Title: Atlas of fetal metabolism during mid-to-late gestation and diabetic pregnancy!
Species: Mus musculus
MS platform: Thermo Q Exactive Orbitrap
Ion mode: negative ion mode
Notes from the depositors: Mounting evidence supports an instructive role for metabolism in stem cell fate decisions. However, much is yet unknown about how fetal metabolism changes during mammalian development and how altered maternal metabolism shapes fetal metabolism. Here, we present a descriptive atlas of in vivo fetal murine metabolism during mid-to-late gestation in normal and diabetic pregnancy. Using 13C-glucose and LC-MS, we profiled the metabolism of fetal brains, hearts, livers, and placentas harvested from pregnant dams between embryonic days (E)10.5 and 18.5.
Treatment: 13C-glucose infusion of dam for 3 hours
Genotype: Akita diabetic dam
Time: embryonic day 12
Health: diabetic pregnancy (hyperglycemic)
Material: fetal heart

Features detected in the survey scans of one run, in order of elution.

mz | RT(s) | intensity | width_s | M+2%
215.0550 | 342 | 6.7e4 | 35 | -
185.0557 | 342 | 4.2e4 | 25 | -
192.0867 | 342 | 3.9e4 | 28 | -
290.0284 | 342 | 3.5e4 | 25 | -
272.0181 | 342 | 3.3e4 | 32 | -
355.0970 | 342 | 3.2e4 | 22 | -
215.0338 | 342 | 3.0e4 | 28 | -
166.0455 | 342 | 2.5e4 | 85 | -
265.0434 | 342 | 2.3e4 | 32 | -
421.1671 | 342 | 2.2e4 | 28 | -
156.9418 | 342 | 2.1e4 | 22 | -
140.9767 | 342 | 2.0e4 | 38 | -
312.0102 | 342 | 1.9e4 | 16 | -
455.0955 | 342 | 1.6e4 | 16 | -
302.1347 | 342 | 1.5e4 | 25 | -
148.0319 | 342 | 1.4e4 | 19 | -
202.0710 | 342 | 1.3e4 | 35 | -
138.9400 | 342 | 1.2e4 | 13 | -
152.0008 | 345 | 1.7e5 | 25 | -
206.0456 | 345 | 1.7e5 | 38 | -
250.0358 | 345 | 1.3e5 | 38 | -
233.0769 | 345 | 1.0e5 | 25 | -
122.9661 | 345 | 6.8e4 | 38 | -
377.1403 | 345 | 6.3e4 | 32 | -
241.0498 | 345 | 4.0e4 | 34 | -
391.5702 | 345 | 3.7e4 | 25 | -
188.9381 | 345 | 3.3e4 | 32 | -
166.9560 | 345 | 2.4e4 | 44 | -
172.0227 | 345 | 2.3e4 | 16 | -
218.0297 | 345 | 1.6e4 | 16 | -
242.1136 | 345 | 1.5e4 | 16 | -
125.0341 | 345 | 1.3e4 | 28 | -
352.0633 | 345 | 1.2e4 | 13 | -
132.0288 | 349 | 1.5e5 | 38 | -
420.1434 | 349 | 1.4e5 | 35 | -
140.9848 | 349 | 1.1e5 | 38 | -
165.0754 | 349 | 8.4e4 | 25 | -
143.0447 | 349 | 5.2e4 | 29 | -
215.0463 | 349 | 3.7e4 | 38 | -
114.0698 | 349 | 3.2e4 | 22 | -
242.1025 | 349 | 3.0e4 | 165 | -
114.0498 | 349 | 2.8e4 | 22 | -
154.0243 | 349 | 2.7e4 | 29 | -
116.9270 | 349 | 2.2e4 | 38 | -
189.0031 | 349 | 2.0e4 | 19 | -
108.0279 | 349 | 1.8e4 | 16 | -
193.0343 | 349 | 1.7e4 | 38 | -
206.0656 | 349 | 1.5e4 | 19 | -
222.0762 | 349 | 1.3e4 | 16 | -
135.0435 | 352 | 1.6e5 | 38 | -
193.0495 | 352 | 8.2e4 | 32 | -
182.9330 | 352 | 6.2e4 | 26 | -
145.0604 | 352 | 5.4e4 | 26 | -
172.9567 | 352 | 5.2e4 | 32 | -
201.0867 | 352 | 3.6e4 | 29 | -
296.0727 | 352 | 3.5e4 | 22 | -
177.0393 | 352 | 3.5e4 | 35 | -
205.0816 | 352 | 3.4e4 | 29 | -
152.0199 | 352 | 2.7e4 | 19 | -
114.0580 | 352 | 2.6e4 | 25 | -
238.0298 | 352 | 2.4e4 | 19 | -
342.1331 | 352 | 2.3e4 | 35 | -
402.0923 | 352 | 2.2e4 | 13 | -
107.0487 | 352 | 2.1e4 | 124 | -
264.1081 | 352 | 2.0e4 | 25 | -
245.1023 | 352 | 2.0e4 | 41 | -
226.0381 | 352 | 1.8e4 | 19 | -
172.0454 | 352 | 1.8e4 | 19 | -
149.0593 | 352 | 1.8e4 | 35 | -
142.0131 | 352 | 1.5e4 | 22 | -
260.0123 | 352 | 1.5e4 | 12 | -
253.9951 | 352 | 1.1e4 | 16 | -
143.0335 | 355 | 1.2e5 | 48 | -
128.0087 | 355 | 1.0e5 | 22 | -
413.1351 | 355 | 1.0e5 | 22 | -
187.1075 | 355 | 9.6e4 | 22 | -
242.0400 | 355 | 9.6e4 | 22 | -
145.0491 | 355 | 8.0e4 | 57 | -
131.0447 | 355 | 7.3e4 | 25 | -
215.0914 | 355 | 7.3e4 | 38 | -
88.0389 | 355 | 7.0e4 | 25 | -
185.0805 | 355 | 6.8e4 | 45 | -
114.0505 | 355 | 5.1e4 | 22 | -
212.0222 | 355 | 4.4e4 | 19 | -
114.0513 | 355 | 4.1e4 | 19 | -
180.0586 | 355 | 3.3e4 | 19 | -
154.0470 | 355 | 3.2e4 | 25 | -
182.9462 | 355 | 3.2e4 | 213 | -
308.0119 | 355 | 3.0e4 | 16 | -
139.0056 | 355 | 2.9e4 | 60 | -
317.1108 | 355 | 2.7e4 | 13 | -
96.9760 | 355 | 2.7e4 | 261 | -
308.0566 | 355 | 2.6e4 | 32 | -
166.0766 | 355 | 2.5e4 | 92 | -
263.1128 | 355 | 2.4e4 | 29 | -
244.1181 | 355 | 2.1e4 | 51 | -
310.1287 | 355 | 2.0e4 | 193 | -
162.0394 | 355 | 1.9e4 | 25 | -
386.1809 | 355 | 1.9e4 | 60 | -
246.1086 | 355 | 1.9e4 | 22 | -
188.0231 | 355 | 1.8e4 | 16 | -
209.0895 | 355 | 1.8e4 | 26 | -
292.0465 | 355 | 1.8e4 | 13 | -
406.9011 | 355 | 1.7e4 | 13 | -
163.0137 | 355 | 1.4e4 | 22 | -
259.1178 | 355 | 1.2e4 | 16 | -
127.0499 | 355 | 1.1e4 | 39 | -
170.9956 | 358 | 1.7e5 | 38 | -
300.0384 | 358 | 6.3e4 | 35 | -
405.1031 | 358 | 6.3e4 | 16 | -
336.0594 | 358 | 5.4e4 | 22 | -
594.2084 | 358 | 5.0e4 | 13 | -
602.2400 | 358 | 3.9e4 | 16 | -
354.0308 | 358 | 3.5e4 | 16 | -
166.0166 | 358 | 3.5e4 | 35 | -
277.0855 | 358 | 3.4e4 | 22 | -
218.0212 | 358 | 3.2e4 | 19 | -
241.0932 | 358 | 2.7e4 | 19 | -
399.0950 | 358 | 2.6e4 | 13 | -
334.9905 | 358 | 2.6e4 | 13 | -
232.0929 | 358 | 2.3e4 | 35 | -
435.1167 | 358 | 2.3e4 | 13 | -
341.2181 | 358 | 2.3e4 | 16 | -
169.0491 | 358 | 2.2e4 | 32 | -
369.1092 | 358 | 2.2e4 | 16 | -
361.0542 | 358 | 2.0e4 | 60 | -
115.0512 | 358 | 1.8e4 | 29 | -
258.0141 | 358 | 1.7e4 | 13 | -
273.0755 | 358 | 1.7e4 | 19 | -
132.0652 | 358 | 1.5e4 | 26 | -
251.0401 | 358 | 1.5e4 | 16 | -
272.0607 | 358 | 1.5e4 | 16 | -
241.0709 | 358 | 1.4e4 | 38 | -
329.1231 | 358 | 1.4e4 | 32 | -
167.0118 | 361 | 1.2e5 | 23 | -
282.0835 | 361 | 1.2e5 | 29 | -
211.0383 | 361 | 5.1e4 | 26 | -
362.0767 | 361 | 5.0e4 | 22 | -
114.0588 | 361 | 4.5e4 | 25 | -
239.0028 | 361 | 3.8e4 | 23 | -
180.5339 | 361 | 2.7e4 | 22 | -
348.0859 | 361 | 2.4e4 | 19 | -
216.0865 | 361 | 2.2e4 | 81 | -
258.1817 | 361 | 2.1e4 | 38 | -
233.0657 | 361 | 1.8e4 | 74 | -
198.0759 | 361 | 1.6e4 | 45 | -
195.0499 | 361 | 1.5e4 | 25 | -
76.0106 | 361 | 1.2e4 | 36 | -
137.9852 | 364 | 1.5e5 | 20 | -
159.0649 | 364 | 1.0e5 | 32 | -
295.0832 | 364 | 9.0e4 | 26 | -
363.1526 | 364 | 8.0e4 | 17 | -
552.2576 | 364 | 3.9e4 | 13 | -
252.0651 | 364 | 3.3e4 | 29 | -
182.9967 | 364 | 3.0e4 | 112 | -
290.0874 | 364 | 2.9e4 | 23 | -
233.1020 | 364 | 2.6e4 | 57 | -
155.9924 | 364 | 2.4e4 | 26 | -
304.0794 | 364 | 2.3e4 | 17 | -
163.0386 | 364 | 2.0e4 | 38 | -
184.9682 | 364 | 1.8e4 | 39 | -
341.1706 | 368 | 2.3e5 | 20 | -
182.9345 | 368 | 8.3e4 | 20 | -
203.0914 | 368 | 7.0e4 | 26 | -
175.0712 | 368 | 6.0e4 | 23 | -
243.0265 | 368 | 6.0e4 | 20 | -
159.0397 | 368 | 4.8e4 | 20 | -
339.1907 | 368 | 4.5e4 | 16 | -
224.9981 | 368 | 4.3e4 | 26 | -
205.0704 | 368 | 3.5e4 | 26 | -
159.0761 | 368 | 3.1e4 | 20 | -
325.1430 | 368 | 2.6e4 | 26 | -
174.0760 | 368 | 2.3e4 | 54 | -
160.0235 | 368 | 2.3e4 | 52 | -
166.0465 | 368 | 2.1e4 | 35 | -
294.0870 | 368 | 2.0e4 | 23 | -
361.1733 | 368 | 2.0e4 | 13 | -
207.0650 | 368 | 1.7e4 | 23 | -
160.0389 | 368 | 1.4e4 | 17 | -
144.9659 | 368 | 1.3e4 | 70 | -
111.0185 | 371 | 1.3e5 | 26 | -
185.0054 | 371 | 1.1e5 | 23 | -
245.1133 | 371 | 9.0e4 | 32 | -
120.0652 | 371 | 5.2e4 | 23 | -
290.0677 | 371 | 4.8e4 | 23 | -
199.1076 | 371 | 4.7e4 | 19 | -
502.2752 | 371 | 4.5e4 | 13 | -
264.0890 | 371 | 3.0e4 | 16 | -
224.0554 | 371 | 2.6e4 | 23 | -
342.1185 | 371 | 2.2e4 | 23 | -
141.0655 | 371 | 2.1e4 | 26 | -
500.2959 | 371 | 2.1e4 | 13 | -
258.0739 | 371 | 2.1e4 | 19 | -
144.0288 | 371 | 1.7e4 | 32 | -
157.0130 | 371 | 1.7e4 | 16 | -
263.0764 | 371 | 1.5e4 | 26 | -
240.1425 | 371 | 1.5e4 | 63 | -
100.0389 | 371 | 1.4e4 | 38 | -
296.2584 | 371 | 1.4e4 | 16 | -
411.1403 | 371 | 1.3e4 | 16 | -
